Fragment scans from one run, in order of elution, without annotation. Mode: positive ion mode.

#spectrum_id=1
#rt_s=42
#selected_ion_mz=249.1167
249.1174 1000
207.0523 234
161.0646 139
227.1021 88
181.0364 85
163.0294 64
233.0680 48
107.0488 39
100.9973 29
118.0885 29
229.1492 28
199.0079 27
149.0465 26
205.0899 26
147.0099 26
165.0255 25
219.0402 24
218.1229 23
163.0823 22
86.0983 22
174.0704 22
199.0450 22
116.9655 21
197.0517 21
209.9715 21
119.0017 19
129.0142 19
180.9947 19

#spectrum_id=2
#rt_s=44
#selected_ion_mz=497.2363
495.2408 1000
497.2361 892
437.2356 153
361.0581 28
494.2686 22
438.2390 19
133.0838 13
494.2295 11

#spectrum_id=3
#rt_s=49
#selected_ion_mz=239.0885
239.0912 1000
107.0512 66
133.1027 64
159.0714 61
109.0955 60
169.9212 60
233.0222 58
160.0403 56
138.1269 55
212.0656 55
149.0998 52
168.9249 52
148.0160 50
208.9882 50
189.0457 47
214.9159 45
216.9972 45
170.9390 34
215.1163 32
188.9247 31

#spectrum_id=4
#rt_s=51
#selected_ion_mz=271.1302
271.1301 1000
251.0797 146
225.0632 83
207.0556 79
233.0695 77
219.0552 74
236.8652 68
145.0159 67
221.0782 57
189.0448 55
95.0894 50
121.0054 50
163.0255 49
183.0770 48
226.0090 48
249.1206 48
102.0912 46
77.0375 44
227.0183 44
252.0732 44
143.0028 43
245.0352 43
245.0881 43
269.1159 41
183.0295 40
208.1476 40
222.9982 40
117.0582 39

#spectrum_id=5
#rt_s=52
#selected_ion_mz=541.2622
539.2672 1000
541.2613 927
481.2617 142
89.0586 39
133.0852 31
482.2636 31
455.2708 18
479.0027 17
363.1651 16
539.3868 16
507.8335 16
125.0600 15
99.0438 15
197.0704 15
470.9738 15
83.0846 14
321.9376 14
215.1392 14
137.0649 14
275.1067 14
373.0897 14
448.0416 14
348.7050 13
364.0471 13
463.2527 13
538.2568 13
111.0459 13
120.0784 13

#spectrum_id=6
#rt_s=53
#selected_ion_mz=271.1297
271.1284 1000
163.0291 94
225.0616 81
119.0499 70
225.1119 66
251.0816 62
189.0458 58
249.1137 52
233.0690 51
194.9966 40
207.0485 40
247.0379 39
199.0502 38
268.0481 38
118.9975 37
121.0648 37
249.0674 37
140.1048 36
252.0843 36
145.0155 33
221.0365 33
225.9886 33
243.1431 33
233.9798 32
123.0473 31
184.0827 31
195.9867 31
181.0322 29

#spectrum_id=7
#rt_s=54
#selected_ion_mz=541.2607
541.2639 1000
539.2651 793
481.2619 157
133.0876 46
305.1595 45
482.2676 42
89.0586 27
332.1815 21
99.0431 19
239.1564 19
350.1953 18
111.0434 15
155.0698 15
319.1300 15
406.4389 15
461.1852 12
495.2385 12
539.3976 12
474.6534 12
219.0018 11
363.1469 11
408.1848 11
162.1231 11
310.1244 11
357.6564 11
177.1042 10
248.0243 10
289.0764 10

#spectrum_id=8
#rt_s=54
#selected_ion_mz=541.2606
539.2672 1000
541.2626 827
481.2604 127
177.1126 44
133.0847 41
89.0594 32
155.0683 20
407.1975 18
482.2702 18
221.1351 15
243.1191 15
393.2115 14
217.1040 14
305.1584 14
199.0974 14
110.9474 13
336.9524 12
381.9301 12
539.1327 12
518.7521 12
346.8230 11
411.2111 10
481.3725 10

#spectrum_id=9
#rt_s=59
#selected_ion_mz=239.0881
239.0865 1000
214.9276 182
107.0657 90
129.0262 90
133.0883 80
123.0782 72
116.9709 67
201.8586 65
216.0325 55
226.9399 55
196.9650 50
204.9350 45
212.9488 40
219.0728 35

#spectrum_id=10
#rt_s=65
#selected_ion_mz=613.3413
613.3402 1000
610.3107 254
611.3248 69
495.4845 18
453.2736 15
611.6681 14
263.0556 14
347.8622 14
382.7391 14
524.4984 14
425.2263 14
609.3232 14
276.2441 13
611.1877 13
350.7968 13
328.2052 12
405.0727 12
293.0710 12
545.3787 11
611.3845 11
136.0720 11
368.8059 11
373.8084 11
486.5545 11
311.1782 11
545.8987 11
610.2316 11
213.1060 10

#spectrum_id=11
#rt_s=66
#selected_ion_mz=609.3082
609.3088 1000
353.2124 31
133.0879 21
177.1127 21
591.3574 21
547.3387 18
131.0659 17
221.1309 16
547.1174 16
406.0341 16
528.7062 14
134.0885 13
414.9437 13
592.3596 13
217.1042 13
371.2343 13
396.8842 13
133.0586 12
428.2772 12
492.2397 12
587.9594 12
525.8348 12
550.3633 11
563.2533 11
177.0967 11
248.1263 11
325.8776 11
203.1270 11

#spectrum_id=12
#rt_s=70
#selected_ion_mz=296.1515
296.1549 1000
294.1565 154
177.1252 99
259.9045 80
248.9993 76
133.0911 74
113.0914 67
212.9815 67
257.2448 65
282.2278 65
242.8922 62
253.9100 62
212.9414 60
219.2107 60
193.0200 57
275.2549 57
90.0612 55
230.1392 55
272.1986 55
137.0572 53
205.9344 51
209.0580 51
89.0602 49
161.9608 49
251.0573 49
277.1475 49
179.0338 48
266.9110 46

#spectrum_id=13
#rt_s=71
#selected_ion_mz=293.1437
293.1420 1000
161.0629 174
181.0379 163
163.0263 150
89.0594 98
185.0828 95
194.9509 85
289.0463 85
204.7701 83
215.0527 83
233.0659 82
205.0394 80
139.0485 72
188.9653 70
218.0958 67
115.9561 65
151.0015 65
189.0442 65
243.1150 65
144.0794 61
231.0542 61
241.0266 61
261.0315 61
175.1446 58
87.0446 56
131.0676 56
250.0430 56
250.1324 56

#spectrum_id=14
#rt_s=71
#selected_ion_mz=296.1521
136.0729 1000
173.1071 743
263.2546 728
155.0932 657
185.0757 600
132.0915 586
91.0620 543
258.1903 528
177.1094 514
173.0142 500
236.9447 500
271.0969 500
273.0523 471
259.0828 457
289.0063 457
221.0551 443
223.1050 428
137.0116 400
267.0609 400
214.0284 386
227.0188 386
165.0646 357
220.9205 357
251.0817 357
277.1501 357
81.0713 343
222.1201 343
275.0499 343

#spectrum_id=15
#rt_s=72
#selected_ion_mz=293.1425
293.1425 1000
207.0524 271
161.0626 138
233.0717 136
166.0843 103
174.0722 103
205.0920 93
223.0303 91
158.0991 84
196.0599 84
251.0773 84
117.0459 82
242.0404 82
193.1351 80
263.0441 80
135.1145 78
149.9421 76
189.0426 76
269.0013 76
159.0690 72
229.0732 70
149.0939 68
163.0292 68
181.0301 66
193.0614 64
277.0745 64
119.0002 62
135.0011 62

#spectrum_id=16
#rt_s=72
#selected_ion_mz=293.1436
293.1438 1000
225.0663 220
207.0555 121
181.0397 106
122.9648 103
141.0787 101
241.0441 84
145.0642 82
194.1140 81
206.0769 79
271.1285 79
174.0708 77
160.0496 75
161.0668 75
189.0464 71
251.0820 68
127.0726 66
139.0503 66
177.0562 64
233.0638 62
259.0498 62
277.0995 59
269.1844 57
267.0822 55
165.0959 53
158.9631 51
223.0288 48
108.9762 44

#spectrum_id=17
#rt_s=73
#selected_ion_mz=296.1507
296.1496 1000
237.1034 203
214.9221 199
215.9852 195
224.0334 180
252.0955 180
155.0700 176
259.0064 172
269.9577 172
265.0634 164
257.2469 156
119.0485 148
228.9129 148
272.1372 148
294.1254 141
87.0427 137
154.1593 137
279.0992 137
220.0540 129
137.0563 121
89.0584 113
133.0848 113
166.0449 113
235.2292 113
251.0757 113
254.9762 105
189.1141 94
201.1080 94

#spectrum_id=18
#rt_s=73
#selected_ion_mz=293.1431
293.1440 1000
277.0989 220
251.0802 166
277.9043 130
126.0452 128
189.0456 93
259.0428 83
269.0388 83
207.0516 81
161.0242 77
183.0735 77
225.0643 73
114.0336 62
227.1059 54
163.0280 53
188.1047 53
233.0744 49
271.1265 46
119.0353 45
139.0484 45
223.0206 45
166.0918 44
171.1398 37
216.8891 37
181.0356 34
182.9788 34
199.0286 34
89.0599 33

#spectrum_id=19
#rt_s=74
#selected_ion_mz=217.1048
217.1045 1000
205.0896 163
174.0874 124
109.1000 106
142.1023 78

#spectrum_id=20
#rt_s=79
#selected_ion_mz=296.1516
296.1505 1000
144.0788 152
129.0443 146
136.0724 143
294.1393 140
294.1649 140
234.1164 138
272.1434 135
90.0665 126
167.0318 123
87.0458 120
241.9018 115
268.0102 112
125.0144 109
212.2015 103
231.0280 100
80.0560 97
191.0573 97
250.1194 97
143.0012 95
245.0571 95
199.9291 92
89.0552 89
211.0434 89
217.0331 86
203.0719 83
231.0762 83
134.0937 77

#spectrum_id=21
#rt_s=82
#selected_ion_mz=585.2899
583.2927 1000
585.2911 916
525.2866 102
133.0853 88
89.0598 46
526.2823 41
243.1212 40
177.1119 32
111.0418 27
173.0802 27
155.0744 27
87.0440 25
99.0407 24
129.0539 23
332.2811 21
287.1460 20
583.2180 20
543.3095 19
569.3235 19
331.1693 19
499.2802 17
127.0436 17
425.3646 17
368.0698 16
497.2503 15
320.1381 15
346.8969 15
221.1392 14

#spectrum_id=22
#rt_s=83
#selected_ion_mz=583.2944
583.2935 1000
525.2876 91
133.0865 28
526.2883 28
177.1099 25
349.1866 20
305.1556 19
319.1413 17
386.8218 16
481.2621 15
186.0959 14
87.0422 13
522.0407 13
543.3029 13
133.0481 13
147.1186 13
83.0537 12
103.0370 12
117.0883 12
329.3305 12
85.0256 12
213.0791 12
455.2571 12
466.1235 12
527.0529 12
155.0716 12
341.1031 12
520.3266 12

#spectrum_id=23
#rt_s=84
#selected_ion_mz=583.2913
583.2922 1000
525.2870 179
89.0602 39
177.1118 31
526.2864 30
87.0450 29
133.0830 25
217.1025 23
517.4074 22
548.2018 21
173.0788 20
455.9449 19
111.0418 18
581.2759 17
357.1638 15
207.0065 14
220.9997 14
199.1004 13
425.0742 13
468.0130 13
483.8234 13
303.1497 13
453.4402 11
205.0256 11
312.9082 11
320.8223 11
440.0078 10
430.3975 10

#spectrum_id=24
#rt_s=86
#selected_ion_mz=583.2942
583.2931 1000
525.2878 211
526.2915 45
133.0823 28
414.2181 24
419.2457 23
246.0784 20
393.0441 19
267.0313 19
284.1606 19
134.0913 18
90.9822 18
130.9276 18
193.1046 18
481.9127 17
375.2036 17
379.1627 16
89.0637 16
137.0533 16
342.1302 15
316.9206 15
390.8776 15
416.0620 15
506.8508 15
537.8386 15
562.2078 15
127.0387 14
195.1216 14

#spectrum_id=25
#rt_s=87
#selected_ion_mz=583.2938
583.2940 1000
525.2836 119
526.2888 48
83.0500 28
241.0383 25
441.1357 23
85.0319 21
136.1025 19
179.0057 18
205.0350 17
243.1149 17
277.1670 17
448.9525 17
198.1080 17
429.8759 17
402.7216 16
151.0930 16
399.2743 16
573.2805 16
316.0052 15
526.3946 15
129.0540 14
333.9103 14
385.1414 14
372.1877 14
222.0107 13
305.1360 13
383.9438 13

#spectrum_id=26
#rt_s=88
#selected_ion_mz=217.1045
217.1039 1000
184.9368 228
160.0088 191
129.9832 145
146.9562 137
165.0233 125
144.0825 104
176.0931 104
152.9610 83
203.0043 79
172.9958 54

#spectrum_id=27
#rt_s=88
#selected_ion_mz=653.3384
653.3350 1000
369.4445 20
364.0549 18
651.1511 18
176.1052 17
231.0605 17
252.0462 16
424.3783 15
81.0335 15
358.0205 15
483.6723 15
496.5001 15
566.0794 15
163.0614 15
107.0698 14
211.1409 14
301.1005 14
591.3870 14
358.3647 13
353.2083 13
592.3616 12
529.4238 12
494.1695 11
372.9560 11
602.0187 11
607.7394 11
237.0208 11
277.1180 10

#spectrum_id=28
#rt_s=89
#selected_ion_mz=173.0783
145.0754 1000
147.0726 984
84.9598 968
173.0758 849
150.0175 627
130.9620 556
143.0736 468
102.9701 452
148.9812 437
117.9481 381
159.0835 341
149.9383 325
149.9989 325
108.9136 310
150.0727 294
156.1343 270
151.0217 254
161.0357 230
131.9991 222
116.0040 214
104.0083 182
146.0463 159
136.0572 119
149.0415 111

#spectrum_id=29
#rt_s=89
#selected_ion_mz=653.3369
653.3352 1000
133.0874 50
635.3884 26
89.0597 24
587.6555 19
283.0089 17
599.1283 16
621.2259 14
113.0560 14
526.9036 13
292.9404 13
356.9942 13
389.0868 13
504.3860 13
249.0630 12
612.5704 12
472.9305 12
488.2814 11
338.9726 11
591.0023 11
136.0778 11
370.8830 11
242.8903 10
489.9401 10
532.0049 10
445.8354 10
611.1470 10
107.0726 10

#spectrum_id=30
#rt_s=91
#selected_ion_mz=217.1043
217.1048 1000
212.9378 155
143.0849 124
205.9424 116
178.9875 101
194.9404 66
174.9743 50

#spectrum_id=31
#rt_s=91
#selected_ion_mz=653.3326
653.3329 1000
133.0887 35
635.3708 26
177.1123 24
337.0442 20
472.3972 16
221.1378 15
193.0500 14
205.0093 13
504.5441 13
133.0707 13
177.0057 13
242.0402 13
187.0013 13
189.0037 12
222.1100 12
223.0253 12
430.7400 12
96.0409 11
413.8506 11
89.0586 11
636.5371 11
325.1194 11
427.9084 11
615.2272 11
119.0885 10
151.9908 10
436.4513 10

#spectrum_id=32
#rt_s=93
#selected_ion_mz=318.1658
318.1658 1000
316.1553 208
89.0585 109
298.9405 84
124.0831 79
149.0577 77
130.0603 71
307.0331 67
133.0818 65
99.0438 64
177.0560 64
283.1103 63
316.6616 63
121.0639 60
176.0085 60
274.9247 60
188.9792 58
226.0266 58
233.9952 57
301.1587 57
213.0338 55
221.1400 54
255.2307 52
298.9637 52
122.0645 48
216.0945 48
274.0119 48
86.0930 47

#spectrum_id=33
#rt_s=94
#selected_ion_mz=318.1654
318.1649 1000
89.0625 76
301.1439 73
239.0039 62
301.1670 62
316.1527 61
134.0034 60
102.0701 57
229.0480 57
133.0835 56
232.9922 53
272.1225 51
124.0794 50
185.0737 48
118.0619 44
144.0737 44
315.6614 44
316.2718 44
229.1707 42
217.1134 41
220.9870 41
159.0880 39
233.0784 39
99.0433 38
225.0344 38
241.0414 38
289.1266 38
241.1360 36

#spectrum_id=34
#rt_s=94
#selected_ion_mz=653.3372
653.3372 1000
133.0851 37
636.3896 22
609.8227 18
635.3802 18
177.1081 16
556.9990 13
84.0663 13
90.0621 13
268.1534 13
520.9771 13
107.0716 12
529.3317 12
205.0219 12
399.1079 12
581.5732 12
609.0231 12
257.0945 11
463.6683 11
320.8999 11
255.1104 11
504.9580 11
635.0360 11
167.0331 10
223.0296 10
651.5245 10
320.9704 10
261.1155 9

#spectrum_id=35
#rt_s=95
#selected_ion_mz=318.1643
318.1661 1000
89.0606 86
316.1607 80
121.0600 74
149.0596 66
315.9842 59
102.0684 59
186.0445 59
133.0844 49
111.0450 48
86.9281 43
232.9833 37
208.9680 36
107.0705 35
136.0774 35
163.0291 34
199.1233 33
182.0036 32
301.1599 32
132.0652 31
171.0907 30
168.1022 29
213.0953 29
242.0430 29
300.0555 29
81.0585 28
186.8627 28
269.0052 28

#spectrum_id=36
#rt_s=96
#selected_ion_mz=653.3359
653.3350 1000
133.0854 22
241.0432 17
89.0598 15
635.3906 14
355.2180 12
445.8356 12
113.0569 12
517.0607 11
160.0782 10
526.6757 10
284.9975 10
395.2975 10
433.2118 10
177.1145 10
386.3230 10
560.0380 9
563.0227 9
389.1001 9
391.0637 9
413.2303 9
476.7374 9
466.5282 8
234.0751 8
371.0844 8
570.6712 8
154.0518 8
417.0343 8

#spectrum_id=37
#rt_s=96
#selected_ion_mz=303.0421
257.0090 1000
166.9782 932
275.0204 448
280.0300 365
121.0677 332
239.0019 297
263.9056 293
208.9903 252
213.0228 197
184.9895 187
297.0791 187
81.0704 158
170.9713 158
281.9206 155
107.0489 152
183.0016 152
214.0243 152
146.9752 148
152.9661 145
203.0029 145
256.0213 145
241.0376 142
195.0082 139
228.9842 135
274.9122 132
187.0858 129
136.9885 126
180.9632 126

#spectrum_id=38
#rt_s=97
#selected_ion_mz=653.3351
653.3362 1000
177.1169 22
133.0922 19
635.3851 19
331.1971 12
90.0653 12
565.2407 12
304.9221 11
633.3411 11
482.0616 11
554.8251 11
295.1748 10
449.2130 9
457.2157 9
179.1143 9
222.8713 9
405.8845 9
464.1920 9
254.0086 9
476.9892 8
239.0238 8
141.0886 8
181.0641 8
309.1846 8
535.4463 8
147.0132 7
240.1515 7
241.0410 7

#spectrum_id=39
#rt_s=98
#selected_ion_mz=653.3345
653.3367 1000
89.0606 41
133.0855 31
223.0266 14
635.4196 11
241.0352 11
341.9279 11
633.3622 10
503.7379 10
447.8335 10
315.1394 8
213.0446 8
224.8986 8
450.0490 8
483.4575 8
390.9842 8
90.0676 7
240.0326 7
222.1414 7
566.6490 7
649.2532 7
354.9285 7
388.0656 7
592.2088 7
159.0368 7
384.7073 6
491.0333 6
510.0732 6

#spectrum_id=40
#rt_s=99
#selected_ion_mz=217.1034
217.1043 1000
107.0516 142
151.9827 121
173.1204 93
169.9194 77
96.9977 75
158.0415 67
135.1171 57
208.9812 54

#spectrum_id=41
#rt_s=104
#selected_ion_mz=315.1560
315.1556 1000
207.0514 181
165.0000 134
251.0838 89
139.0508 79
291.9153 73
121.0367 72
217.1069 70
191.9926 69
129.0550 67
245.0351 67
111.0463 66
157.0395 58
225.0442 58
228.1078 58
277.1110 58
144.0724 55
170.0978 55
162.0126 54
163.0282 54
306.1556 54
186.1016 53
196.0834 53
205.0861 51
313.2379 51
291.8848 50
292.8924 50
161.1150 48

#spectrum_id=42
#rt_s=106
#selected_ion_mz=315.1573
315.1570 1000
251.0858 368
89.0593 217
207.0520 206
122.0634 140
277.0931 127
163.0275 117
225.0645 109
311.9214 102
189.0434 100
87.0445 97
149.0572 84
137.0128 76
221.1376 76
174.0731 71
142.9956 70
261.1228 70
271.1291 70
275.0089 70
161.0628 68
173.0222 65
202.9938 65
146.0594 62
156.0783 62
205.0850 62
246.0932 62
273.8969 62
148.0551 60

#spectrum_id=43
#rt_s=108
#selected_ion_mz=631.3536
629.3165 1000
89.0592 227
177.1099 182
133.0843 180
628.3151 149
305.1544 72
155.0676 57
287.1511 55
109.0672 46
99.0402 45
587.3144 40
125.0594 38
588.3477 38
157.0843 37
283.1730 36
243.1210 34
394.2167 32
437.2332 32
261.1357 28
111.0428 27
187.0974 27
353.2228 27
570.3077 27
85.0258 26
239.1612 24
496.2359 22
543.7953 22
500.2740 21

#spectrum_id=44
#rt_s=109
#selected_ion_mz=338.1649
338.1637 1000
89.0615 146
336.1545 127
277.0912 80
251.0728 79
166.0966 76
111.0519 59
120.0767 49
103.0562 47
292.1511 47
199.0987 45
319.1606 45
188.1059 42
139.1063 41
154.0788 41
217.1034 41
233.1708 41
235.1407 38
290.9021 38
168.9199 37
288.9127 31
249.0466 30
273.1032 30
237.0382 29
335.1605 29
236.1091 28
244.1323 24
233.0654 22

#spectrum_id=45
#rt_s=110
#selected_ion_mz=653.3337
653.3357 1000
635.3880 9
133.0838 9
591.3598 9
177.1131 5

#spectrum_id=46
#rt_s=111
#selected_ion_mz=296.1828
89.0598 1000
133.0847 704
80.0542 293
177.1155 175
146.0946 130
102.0668 121
87.0446 109
124.0822 89
155.0968 80
111.0745 68
221.1391 65
272.1367 61
164.1048 56
229.0785 54
81.0564 53
84.9625 52
187.0098 50
274.0121 48
222.1245 41
143.0944 40
257.2455 39
266.9809 39
88.9749 37
160.0705 37
178.1177 37
90.0614 36
158.9945 34
177.0464 34

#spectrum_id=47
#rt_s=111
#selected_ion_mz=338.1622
338.1616 1000
336.1617 105
251.0794 67
192.0428 52
276.9149 52
162.0718 48
133.0872 47
299.8610 43
314.9275 41
253.8692 40
123.0250 39
205.0889 37
236.9303 37
139.0077 36
191.0489 36
227.1076 36
89.0591 34
143.1082 34
292.0479 34
225.8939 33
261.1294 33
175.0738 32
183.0333 32
273.0752 32
273.7623 32
312.8149 32
267.9227 30
314.1085 30

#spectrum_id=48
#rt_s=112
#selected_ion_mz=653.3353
653.3361 1000
134.0888 7
89.0610 6
133.0834 6
465.7504 6
570.7848 5

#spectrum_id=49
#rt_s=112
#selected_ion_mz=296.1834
133.0859 1000
89.0603 730
178.1185 201
146.0931 172
80.0546 163
129.1061 138
136.0769 119
135.1149 117
175.0938 107
274.0959 99
124.0799 90
231.1404 90
294.1107 90
90.9479 85
97.9913 85
226.9470 85
267.0521 85
134.0901 78
154.8327 78
203.1268 78
218.8911 75
223.0885 75
245.9633 70
273.9023 70
263.0840 68
102.0680 63
116.9300 61
176.7818 58

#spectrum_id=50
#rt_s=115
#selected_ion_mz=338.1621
338.1626 1000
89.0606 377
336.1551 126
93.1203 124
139.0537 106
242.9054 104
144.0777 102
134.9779 95
279.0898 91
294.9247 91
292.8981 85
109.0669 82
111.0468 82
173.7932 82
193.0650 82
155.0665 80
168.9183 80
187.1246 80
283.0528 76
335.9467 76
267.0479 74
195.0616 72
316.8996 72
201.0320 69
275.0451 69
251.0759 67
335.6518 67
234.0708 65

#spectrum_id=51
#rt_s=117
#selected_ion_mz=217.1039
217.1042 1000
206.9868 156
84.9650 150
174.0869 76

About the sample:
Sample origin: Homo sapiens
Mass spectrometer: maXis
Method: maXis QTOF LC-MS
Treatment: diet with fewer than 10 types of plants
Data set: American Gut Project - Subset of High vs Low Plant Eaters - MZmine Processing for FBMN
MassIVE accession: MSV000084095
